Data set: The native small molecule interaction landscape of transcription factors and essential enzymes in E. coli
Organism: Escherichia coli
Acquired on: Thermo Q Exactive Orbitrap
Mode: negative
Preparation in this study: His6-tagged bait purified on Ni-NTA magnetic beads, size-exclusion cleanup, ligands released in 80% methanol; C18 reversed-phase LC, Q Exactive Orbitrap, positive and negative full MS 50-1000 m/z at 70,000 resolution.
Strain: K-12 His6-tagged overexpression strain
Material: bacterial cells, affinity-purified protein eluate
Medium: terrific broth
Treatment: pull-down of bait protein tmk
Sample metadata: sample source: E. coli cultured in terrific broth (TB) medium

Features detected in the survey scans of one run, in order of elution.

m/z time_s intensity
408.205 537 1.2e5
299.186 538 1.2e5
275.149 538 9.9e4
201.040 538 8.8e4
529.267 540 1.2e5
243.051 540 1.1e5
203.055 540 1.1e5
172.097 540 1.1e5
389.181 540 1.0e5
199.133 540 1.0e5
479.286 541 1.0e5
183.010 541 9.9e4
355.139 541 9.1e4
130.050 542 1.0e5
196.024 545 9.1e4
139.937 545 9.0e4
373.150 545 8.3e4
212.092 546 1.1e5
122.023 546 9.8e4
123.007 546 9.4e4
333.155 546 8.9e4
216.095 548 1.3e5
283.191 548 1.3e5
212.056 548 1.1e5
339.144 549 9.0e4
247.118 551 1.1e5
613.289 552 1.3e5
551.343 552 1.2e5
387.165 552 1.1e5
183.010 553 1.2e5
153.018 553 1.2e5
261.134 553 1.2e5
534.303 553 1.2e5
136.039 553 1.2e5
392.291 553 1.1e5
195.102 553 1.1e5
118.013 553 1.0e5
127.002 553 1.0e5
283.082 553 8.7e4
130.991 554 1.2e5
216.087 556 9.9e4
299.186 557 1.1e5
191.107 557 9.0e4
425.231 559 1.2e5
227.165 559 1.2e5
241.217 559 1.0e5
212.056 559 9.8e4
196.024 560 1.3e5
130.050 560 1.0e5
339.290 560 1.0e5
227.055 560 9.9e4
180.988 560 9.4e4
169.833 560 9.3e4
399.165 560 9.1e4
181.086 560 8.4e4
341.124 561 1.1e5
174.076 562 1.2e5
311.113 562 1.1e5
491.322 562 9.6e4
372.293 563 9.8e4
226.071 566 1.1e5
129.091 566 1.0e5
199.133 566 9.2e4
169.069 566 8.6e4
417.212 566 7.6e4
197.045 567 1.1e5
154.013 569 1.1e5
180.988 570 1.1e5
369.155 570 1.0e5
207.138 570 9.7e4
541.338 570 7.7e4
130.050 571 1.0e5
503.226 571 8.7e4
161.893 571 8.6e4
339.290 571 7.9e4
174.076 573 1.0e5
287.077 573 8.5e4
195.102 576 1.1e5
387.165 578 1.2e5
152.985 578 1.0e5
149.002 578 1.0e5
545.280 578 1.0e5
747.437 578 9.4e4
333.155 578 9.1e4
246.106 579 1.2e5
563.343 579 1.2e5
405.249 579 9.9e4
179.070 579 9.3e4
281.103 579 9.2e4
665.298 582 1.2e5
216.095 582 1.1e5
194.988 582 9.0e4
192.066 582 8.9e4
126.029 582 8.6e4
821.457 583 1.3e5
180.988 583 9.8e4
172.097 583 8.6e4
150.055 583 8.4e4
294.182 584 1.0e5
297.047 584 1.0e5
313.174 584 9.1e4
214.024 585 1.1e5
295.120 585 9.0e4
367.358 586 1.0e5
361.150 588 1.1e5
520.259 588 1.1e5
212.092 588 1.1e5
663.319 588 1.0e5
158.081 588 9.6e4
151.075 588 9.5e4
226.108 589 1.0e5
465.340 589 9.2e4
329.142 589 8.1e4
481.283 590 1.0e5
